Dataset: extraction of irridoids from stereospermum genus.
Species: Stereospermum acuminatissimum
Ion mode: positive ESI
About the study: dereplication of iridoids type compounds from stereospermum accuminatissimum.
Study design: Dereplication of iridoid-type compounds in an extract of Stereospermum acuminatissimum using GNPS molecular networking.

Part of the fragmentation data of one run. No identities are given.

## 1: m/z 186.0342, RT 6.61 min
[
97.008   56
101.018   8
102.998   10
107.050   4
121.007   8
134.976   5
137.039   14
139.018   41
141.014   5
145.008   32
154.907   5
162.036   10
163.018   24
164.029   9
181.029   100
182.031   6
]

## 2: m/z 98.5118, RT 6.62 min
[
53.003   9
53.940   9
56.967   19
58.030   21
58.071   10
68.951   39
69.033   12
70.067   9
78.000   14
87.004   100
88.002   10
89.940   12
90.949   10
93.955   11
95.010   13
96.009   70
96.044   10
97.010   19
]

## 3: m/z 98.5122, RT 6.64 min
[
55.934   28
56.965   12
58.028   61
63.996   13
68.952   47
69.032   15
71.927   13
77.959   22
86.005   22
87.003   100
93.015   14
94.010   12
94.966   14
95.009   23
95.079   13
95.967   25
96.009   61
97.011   33
]

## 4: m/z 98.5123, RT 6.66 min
[
55.934   21
57.935   23
58.040   12
68.953   21
70.070   11
71.047   15
78.001   14
86.962   18
87.004   100
88.951   26
88.965   12
90.947   48
91.947   14
95.012   15
95.965   14
96.008   25
]

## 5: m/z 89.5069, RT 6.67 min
[
53.945   7
55.935   25
57.935   6
67.952   5
68.952   26
77.957   5
86.008   5
87.004   100
88.006   8
]

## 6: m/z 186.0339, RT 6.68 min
[
97.008   93
101.017   10
102.996   10
107.959   4
115.055   4
116.964   4
121.008   15
131.974   5
137.039   17
139.018   41
145.007   23
162.035   8
163.018   35
164.030   12
178.061   5
181.028   100
181.987   5
182.031   7
]

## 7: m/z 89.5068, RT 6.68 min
[
55.934   50
68.952   88
77.957   8
84.002   8
86.006   11
86.963   8
87.004   100
]

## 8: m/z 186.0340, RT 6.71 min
[
97.008   52
101.018   5
102.997   10
119.027   6
121.007   11
134.973   9
137.030   4
139.018   34
143.981   5
145.008   34
162.034   9
163.018   30
164.030   10
181.029   100
181.987   5
182.030   4
]

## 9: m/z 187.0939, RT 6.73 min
[
97.008   65
101.019   7
102.997   9
108.957   6
121.009   10
122.020   7
129.052   5
134.975   6
137.039   5
139.019   43
143.980   5
145.008   44
146.974   7
163.018   63
164.030   9
164.983   15
181.029   100
187.093   5
]

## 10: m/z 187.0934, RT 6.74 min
[
97.007   47
102.947   4
102.997   6
108.958   10
121.007   8
134.973   8
137.039   14
139.018   36
145.007   26
163.018   43
164.031   12
164.984   10
181.028   100
]

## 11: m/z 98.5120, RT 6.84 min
[
53.013   10
56.967   15
58.029   63
58.068   11
67.952   12
68.952   44
72.937   10
86.006   14
87.005   100
90.948   29
92.875   11
92.945   10
94.011   12
95.009   30
95.969   22
96.009   50
97.010   16
]

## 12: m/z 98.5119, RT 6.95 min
[
55.933   22
55.945   23
56.964   16
58.030   33
58.066   17
68.952   56
69.032   16
70.069   17
77.957   28
84.002   18
86.005   27
86.960   18
87.003   100
90.947   93
95.009   38
95.937   17
96.007   15
97.008   24
]

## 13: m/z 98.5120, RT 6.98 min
[
55.934   20
56.966   11
58.029   17
68.952   51
86.961   15
87.004   100
87.048   11
88.951   19
89.003   18
90.948   25
95.011   16
96.009   40
97.005   16
]

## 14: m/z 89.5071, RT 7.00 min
[
55.934   36
55.944   5
68.951   85
86.006   7
87.004   100
]

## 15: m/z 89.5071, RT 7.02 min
[
55.934   47
57.934   11
68.952   48
77.999   9
86.005   8
86.963   8
87.004   100
]

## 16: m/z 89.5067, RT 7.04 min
[
55.935   37
59.929   6
68.952   34
68.964   6
77.957   7
77.989   6
86.963   13
87.005   100
]

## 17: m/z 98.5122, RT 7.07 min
[
55.935   19
58.029   15
59.053   8
67.952   26
72.080   9
76.958   10
77.999   27
86.006   17
87.004   100
88.003   28
90.948   21
93.007   9
93.955   19
95.008   29
96.010   58
97.009   23
]

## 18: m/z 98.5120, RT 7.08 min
[
55.936   7
57.934   4
58.029   13
58.042   5
68.952   27
69.035   5
82.008   5
86.008   7
87.004   100
88.003   8
89.001   9
89.963   5
90.948   12
95.010   6
95.968   6
96.010   26
97.008   7
]

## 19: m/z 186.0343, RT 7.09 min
[
78.997   9
90.949   5
97.008   69
101.018   5
102.997   10
121.008   17
134.975   7
137.058   5
139.019   38
141.015   5
145.007   23
146.012   6
162.035   15
163.019   27
164.027   7
164.986   6
181.029   100
]

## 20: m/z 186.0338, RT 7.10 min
[
90.947   7
97.007   59
101.019   5
102.997   13
104.993   10
120.024   7
121.008   28
137.038   11
139.017   55
139.077   5
145.007   32
162.033   11
163.018   32
164.026   6
164.982   6
170.056   8
179.992   6
181.028   100
]

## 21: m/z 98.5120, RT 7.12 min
[
55.933   55
56.049   15
56.963   39
58.031   46
68.951   65
71.953   14
86.004   21
87.004   100
90.946   42
93.010   22
94.012   22
94.942   19
95.009   43
96.009   51
97.011   17
]

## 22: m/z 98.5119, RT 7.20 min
[
55.934   16
56.966   10
58.028   25
67.950   9
68.952   24
87.004   100
88.004   16
88.953   12
95.009   15
96.009   28
97.009   29
]

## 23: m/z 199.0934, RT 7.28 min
[
98.976   28
108.958   13
116.971   20
116.985   15
126.968   10
129.995   9
130.997   9
134.996   22
150.969   17
151.970   14
153.007   39
154.908   11
156.977   20
157.976   11
173.985   19
174.987   18
175.986   32
199.094   100
]

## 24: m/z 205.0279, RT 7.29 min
[
97.008   31
102.997   10
108.958   9
119.978   23
121.008   21
140.955   12
150.969   16
158.964   12
160.960   15
161.096   14
163.017   28
163.971   18
164.982   11
176.973   11
181.029   100
181.979   63
182.031   9
183.974   10
]

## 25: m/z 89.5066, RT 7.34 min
[
55.934   29
67.952   12
68.952   40
76.935   6
85.003   6
85.964   6
86.006   10
87.004   100
88.003   7
]

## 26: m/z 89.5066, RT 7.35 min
[
53.938   12
55.934   50
68.951   32
87.004   100
]

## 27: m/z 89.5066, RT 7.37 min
[
55.934   32
67.951   7
68.952   40
78.000   7
86.007   7
86.962   11
87.004   100
]

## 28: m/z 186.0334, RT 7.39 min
[
97.008   51
100.075   5
101.018   7
102.997   18
108.959   10
116.964   5
121.008   8
134.975   6
138.032   5
139.019   38
145.007   25
146.021   5
157.989   5
162.034   16
163.019   31
164.028   9
181.029   100
182.035   7
]

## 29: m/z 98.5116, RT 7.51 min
[
51.951   7
55.937   9
56.964   16
57.935   8
58.028   11
68.952   23
72.939   10
77.017   11
84.005   7
86.006   8
86.962   7
87.004   100
88.004   12
90.948   26
95.010   18
96.008   45
]

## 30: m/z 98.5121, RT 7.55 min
[
45.039   12
55.937   10
56.049   15
56.964   21
58.028   44
68.952   19
72.937   16
87.004   100
88.953   22
90.948   45
95.009   14
95.990   16
96.009   59
]
